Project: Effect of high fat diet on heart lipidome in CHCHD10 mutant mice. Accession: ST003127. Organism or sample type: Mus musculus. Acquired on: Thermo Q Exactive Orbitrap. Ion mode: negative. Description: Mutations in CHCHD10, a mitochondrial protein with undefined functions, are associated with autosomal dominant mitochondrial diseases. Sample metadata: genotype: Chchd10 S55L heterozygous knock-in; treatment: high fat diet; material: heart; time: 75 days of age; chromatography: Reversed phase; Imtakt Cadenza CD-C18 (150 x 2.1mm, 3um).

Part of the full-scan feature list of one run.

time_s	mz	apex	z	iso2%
450	1312.672	8.8e4	-	-
450	736.276	5.9e4	-	-
450	902.282	5.6e4	-	-
450	1190.642	5.5e4	-	-
450	367.264	5.1e4	-	-
450	642.295	4.5e4	-	-
450	688.291	4.1e4	-	-
450	709.289	3.3e4	-	-
451	621.336	3.7e5	1	-
451	721.328	2.2e5	-	-
451	231.931	2.2e5	-	-
451	249.978	1.9e5	-	-
451	235.926	1.1e5	-	-
451	705.310	9.4e4	1	-
451	689.323	8.9e4	-	-
451	643.312	7.6e4	-	-
451	849.261	5.8e4	-	-
451	777.277	5.6e4	-	-
451	1150.687	5.1e4	-	-
451	390.870	4.8e4	-	-
451	856.285	4.5e4	-	-
451	757.312	4.2e4	-	-
451	835.299	4.2e4	-	-
451	362.875	4.1e4	-	-
451	750.292	4.0e4	-	-
451	1234.657	3.8e4	-	-
453	594.378	1.3e5	1	-
453	840.311	8.7e4	-	-
453	783.298	6.2e4	-	-
453	738.315	4.0e4	-	-
453	848.548	3.7e4	-	-
453	271.055	3.6e4	-	-
453	779.285	3.4e4	-	-
453	667.376	3.3e4	-	-
453	824.296	3.3e4	-	-
453	378.153	3.3e4	-	-
453	773.297	3.2e4	-	-
453	710.282	3.2e4	-	-
454	670.331	5.8e4	-	-
454	857.300	4.8e4	-	-
454	737.302	3.8e4	-	-
456	647.350	1.7e5	1	7
456	603.114	1.4e5	1	19
456	671.102	6.8e4	1	21
456	387.035	3.9e4	-	-
457	513.064	1.2e5	1	-
457	593.085	9.1e4	1	59
459	450.299	5.6e4	-	-
459	564.331	3.2e4	1	-
461	323.259	4.4e4	1	-
463	602.349	7.7e4	1	-
465	1071.661	3.8e4	1	-
465	578.347	3.2e4	-	-
466	580.235	1.3e5	1	44
466	1003.674	1.2e5	1	28
466	701.263	9.5e4	-	-
466	283.264	8.0e4	1	-
466	628.239	7.0e4	-	-
466	984.151	6.6e4	1	-
466	674.243	4.8e4	-	-
466	662.278	4.7e4	-	-
466	649.249	4.7e4	-	-
466	763.232	3.9e4	-	-
466	1046.601	3.6e4	-	-
466	689.376	3.4e4	-	-
466	1136.570	3.3e4	-	-
467	578.287	3.5e5	1	-
467	538.268	2.7e5	1	33
467	600.269	2.7e5	1	-
467	610.267	2.7e5	1	10
467	684.272	2.4e5	1	5
467	564.270	2.4e5	-	-
467	633.276	2.1e5	1	-
467	632.259	1.7e5	-	-
467	678.255	1.5e5	1	-
467	1051.596	1.5e5	1	-
467	625.231	1.3e5	1	-
467	606.256	1.2e5	1	41
467	1068.586	1.1e5	1	-
467	668.256	1.0e5	1	-
467	700.246	8.8e4	-	-
467	581.261	8.4e4	1	-
467	650.266	7.8e4	-	-
467	650.224	7.6e4	1	46
467	1103.567	6.8e4	1	-
467	999.583	6.4e4	1	-
467	1119.585	5.9e4	1	-
467	685.245	5.9e4	1	-
467	623.247	5.5e4	-	-
467	1041.567	4.8e4	1	-
467	1464.924	4.7e4	-	-
467	695.246	4.7e4	-	-
467	694.226	4.5e4	-	-
467	736.244	4.5e4	-	-
467	769.249	4.4e4	-	-
467	480.033	4.1e4	-	-
467	570.279	3.9e4	-	-
467	1045.579	3.8e4	-	-
467	1014.538	3.7e4	-	-
467	761.208	3.6e4	-	-
467	1067.569	3.6e4	-	-
467	554.242	3.5e4	-	-
467	642.222	3.4e4	-	-
467	691.233	3.4e4	-	-
467	735.234	3.4e4	-	-
467	650.950	3.2e4	-	-
467	814.231	3.2e4	-	-
467	689.225	3.2e4	1	-
468	752.260	1.0e5	1	-
468	621.238	1.0e5	1	-
468	746.243	7.9e4	1	-
468	693.219	6.0e4	-	-
468	1081.586	5.8e4	1	-
468	627.258	5.8e4	1	-
468	648.222	4.7e4	-	-
468	762.215	4.5e4	-	-
468	594.290	4.2e4	1	-
468	820.248	3.3e4	-	-
468	757.212	3.3e4	-	-
469	768.233	4.6e4	-	-
469	543.305	3.8e4	-	-
469	630.237	3.3e4	-	-
471	716.212	3.2e4	-	-
472	473.307	8.7e4	1	-
472	506.325	7.6e4	1	-
477	327.233	2.9e5	1	-
483	623.351	3.7e5	1	6
483	552.368	4.4e4	1	-
483	691.339	4.2e4	1	-
484	649.367	3.0e5	1	9
485	717.355	3.5e4	1	-
493	576.333	3.3e4	1	-
495	722.463	4.4e4	1	-
496	582.379	9.5e4	1	-
498	554.384	5.6e4	1	-
501	675.383	5.7e4	1	12
501	602.349	5.0e4	1	-
501	494.162	4.0e4	-	-
501	464.075	3.7e4	1	98
503	946.351	2.5e5	1	19
503	929.361	8.9e4	1	21
503	451.164	7.0e4	1	40
503	919.332	4.6e4	1	49
503	842.100	3.7e4	1	-
503	825.109	3.4e4	1	-
504	303.233	4.1e5	1	3
504	490.167	5.3e4	1	-
507	436.327	3.5e4	1	-
509	532.303	2.5e5	1	4
509	600.291	8.9e4	1	-
509	617.282	3.8e4	1	-
509	522.274	3.7e4	-	-
509	668.279	3.6e4	1	-
509	584.276	3.4e4	-	-
509	575.240	3.3e4	-	-
510	549.293	1.1e5	1	-
510	562.293	3.5e4	1	-
510	523.171	3.4e4	-	-
510	367.265	3.4e4	1	-
516	776.127	8.1e4	1	26
516	485.070	4.9e4	1	-
517	713.132	3.7e4	1	23
519	494.326	4.5e4	1	-
522	466.331	7.8e4	1	-
525	534.155	4.0e4	1	-
526	481.333	5.6e4	-	-
526	379.157	5.5e4	1	-
526	466.167	4.7e4	1	-
527	279.233	1.1e5	1	-
527	499.365	4.5e4	1	-
527	790.541	4.4e4	1	29
527	878.594	3.6e4	1	-
528	1012.185	3.5e4	-	-
530	578.349	1.3e5	1	7
530	299.260	9.1e4	1	-
530	551.330	4.7e4	1	41
530	561.359	3.3e4	1	-
536	825.109	3.6e5	1	26
536	815.081	7.0e4	1	57
537	604.365	2.0e5	1	7
537	797.114	1.2e5	1	72
537	577.346	6.7e4	-	-
537	587.375	4.5e4	1	-
537	541.369	3.7e4	-	-
541	325.275	4.3e4	1	-
549	596.394	9.4e4	1	9
551	649.367	4.5e4	-	-
552	923.507	1.9e5	1	18
554	945.489	4.9e4	1	-
556	630.380	5.7e4	1	-
557	563.282	6.1e4	-	-
557	669.267	5.8e4	1	-
557	663.250	4.4e4	1	-
557	566.256	3.9e4	1	-
558	601.280	1.6e5	1	-
558	523.263	7.4e4	1	33
558	618.271	5.3e4	1	-
558	585.264	5.1e4	1	-
558	595.263	5.0e4	1	-
558	549.266	4.2e4	-	-
570	923.508	1.2e5	1	15
575	736.521	1.0e5	1	18
576	508.341	3.2e4	1	-
585	677.398	6.0e4	1	-
589	651.383	8.1e4	1	11
589	945.490	5.2e4	1	18
589	467.321	4.0e4	1	-
590	923.508	2.0e5	1	16
612	355.159	4.3e4	-	-
614	255.233	5.2e4	-	-
614	423.328	4.1e4	1	-
622	536.170	3.7e4	1	-
623	381.175	4.9e4	1	-
623	400.148	3.4e4	1	24
623	473.283	3.3e4	-	-
623	468.183	3.3e4	1	-
625	281.249	1.0e5	1	-
630	492.347	1.3e5	1	5
631	925.523	1.0e5	1	17
639	865.505	2.1e5	1	16
652	606.381	1.2e5	1	9
652	579.361	4.3e4	1	36
653	632.396	7.1e4	1	-
656	767.489	6.6e4	1	14
667	841.504	1.5e5	1	18
669	911.463	5.2e4	2	-
672	903.465	4.0e4	2	-
675	605.407	6.2e4	1	12
675	624.426	4.5e4	1	-
677	867.520	4.1e4	1	22
687	817.504	4.2e5	1	16
687	885.492	5.0e4	1	22
689	923.508	2.9e5	1	16
689	945.490	7.4e4	1	17
690	764.552	3.2e4	1	-
699	443.248	4.6e4	1	13
710	743.488	5.0e4	1	-
715	861.491	3.3e4	1	-
717	793.504	2.3e5	1	13
718	867.520	1.1e5	1	20
718	876.481	5.6e4	1	40
719	854.499	3.6e5	1	16
720	843.520	3.3e4	1	21
723	604.463	1.0e5	1	-
723	927.539	4.5e4	1	16
727	819.520	4.5e4	1	25
730	880.515	6.5e4	1	22
734	905.521	3.6e4	1	23
738	837.492	1.3e5	1	16
738	905.480	5.0e4	1	18
739	854.480	6.1e4	-	-
741	616.463	3.4e4	1	-
746	846.588	3.7e4	1	-
749	843.520	4.9e4	1	22
750	574.452	3.4e4	1	-
754	852.481	1.0e5	1	-
755	915.480	4.4e4	1	-
756	920.469	4.2e4	1	-
757	872.547	7.6e4	1	17
757	869.535	6.5e4	1	19
758	316.948	3.2e4	-	-
761	242.944	4.0e4	-	-
761	248.961	3.6e4	-	-
762	310.931	3.3e4	-	-
763	650.950	3.3e4	1	35
765	881.520	2.8e5	1	16
765	856.514	7.8e4	-	-
765	283.265	5.3e4	1	-
765	949.509	3.4e4	1	-
767	618.478	1.2e5	1	9
772	574.452	3.9e4	1	-
772	846.589	3.2e4	1	-
773	1370.782	1.4e5	1	35
773	795.520	7.0e4	1	16
774	855.505	3.8e4	-	-
779	806.500	1.7e5	1	14
783	922.563	2.1e5	1	19
784	887.508	5.0e4	1	16
784	990.550	3.7e4	1	23
787	857.520	1.8e5	1	16
789	925.523	8.4e4	1	21
789	845.536	3.6e4	1	20
792	1167.703	1.8e5	1	26
792	1235.690	3.2e4	-	-
794	798.531	4.0e4	1	19
795	1236.688	3.7e4	1	27
797	848.546	1.8e5	1	17
797	916.534	3.6e4	1	-
797	410.162	3.2e4	-	-
798	1151.708	4.1e5	1	26
798	1219.695	7.8e4	1	28
798	907.537	3.4e4	1	-
799	761.547	6.7e4	1	14
800	925.479	6.9e4	2	-
803	784.494	1.9e5	1	15
803	852.482	4.1e4	1	-
804	917.481	2.3e5	2	-
804	782.536	3.8e4	1	-
808	856.515	5.9e4	-	-
811	822.531	3.4e5	1	-
811	821.536	7.3e4	-	-
811	890.519	6.0e4	1	-
811	839.520	4.1e4	1	-
816	1177.723	1.7e5	1	27
818	795.520	2.6e5	1	18
818	1474.829	1.1e5	1	32
818	863.507	3.3e4	1	-
819	915.552	8.3e4	1	17
819	652.457	6.4e4	1	-
819	1034.537	6.4e4	1	17
819	841.536	4.3e4	1	-
820	824.546	3.7e5	1	15
820	966.549	1.5e5	1	15
820	892.533	6.8e4	1	18
820	930.488	5.0e4	2	-
820	983.538	3.8e4	1	-
820	888.533	3.6e4	1	-
821	904.513	4.6e4	-	-
825	901.545	2.1e5	1	17
825	557.458	6.5e4	1	-
827	745.504	1.5e5	1	12
827	966.497	5.8e4	1	34
829	769.504	2.5e5	1	-
829	949.508	1.2e5	1	20
829	1331.602	5.6e4	1	31
829	1017.495	4.4e4	1	34
829	393.172	3.2e4	-	-
830	834.509	9.3e4	1	19
830	924.578	6.1e4	1	20
831	719.536	3.7e5	1	11
831	736.526	4.0e4	1	-
833	787.523	6.9e4	1	-
833	722.499	4.8e4	1	-
836	848.546	4.0e5	1	-
836	907.536	2.5e5	1	22
836	916.533	6.8e4	1	-
841	907.494	1.2e5	1	13
841	924.484	4.8e4	1	-
841	975.480	4.2e4	1	-
842	839.507	3.3e5	1	12
842	760.493	1.6e5	1	14
842	856.496	1.5e5	1	10
842	829.481	7.2e4	-	-
842	897.466	3.3e4	1	43
843	588.467	1.6e5	1	8
843	901.477	3.7e4	1	-
844	891.479	5.4e4	-	-
846	828.481	9.2e4	-	-
846	896.469	4.5e4	-	-
846	830.485	3.2e4	-	-
849	762.540	1.6e5	1	17
849	830.528	5.9e4	1	-
849	1034.485	3.5e4	-	-
849	803.510	3.3e4	1	-
850	813.538	2.3e5	-	-
850	378.153	3.8e4	-	-
850	1016.487	3.5e4	-	-
851	1000.506	1.1e5	1	-
851	1136.480	4.0e4	-	-
851	248.922	3.5e4	-	-
851	1367.979	3.4e4	-	-
851	686.529	3.3e4	-	-
853	798.529	2.7e5	1	16
853	926.531	2.5e5	-	-
853	1094.495	6.9e4	-	-
853	1133.473	5.2e4	-	-
853	735.521	4.9e4	-	-
853	1575.110	4.7e4	1	-
853	643.434	4.4e4	-	-
853	782.534	3.6e4	-	-
853	1065.486	3.5e4	-	-
854	1004.518	2.7e5	1	-
854	815.543	1.6e5	1	-
854	1095.512	1.3e5	1	11
854	685.527	4.0e4	-	-
854	1208.480	3.7e4	1	-
854	1214.498	3.7e4	-	-
854	1201.462	3.7e4	-	-
855	1027.524	2.4e5	1	19
855	958.522	2.3e5	-	-
855	1078.523	2.2e5	1	27
855	1072.505	1.7e5	1	29
855	1026.508	1.4e5	-	-
855	949.507	1.2e5	1	39
855	976.528	1.2e5	1	10
855	1020.491	1.1e5	1	93
855	988.539	9.2e4	1	44
855	1089.490	8.7e4	-	-
855	1017.495	8.4e4	1	98
855	1088.479	7.4e4	-	-
855	218.642	7.3e4	-	-
855	1044.512	7.2e4	-	-
855	1090.480	7.1e4	1	58
855	875.493	5.4e4	-	-
855	748.513	4.6e4	1	-
855	1083.626	4.0e4	-	-
855	918.587	4.0e4	1	-
855	1105.468	3.6e4	-	-
856	932.520	2.7e5	1	48
856	927.533	1.5e5	1	-
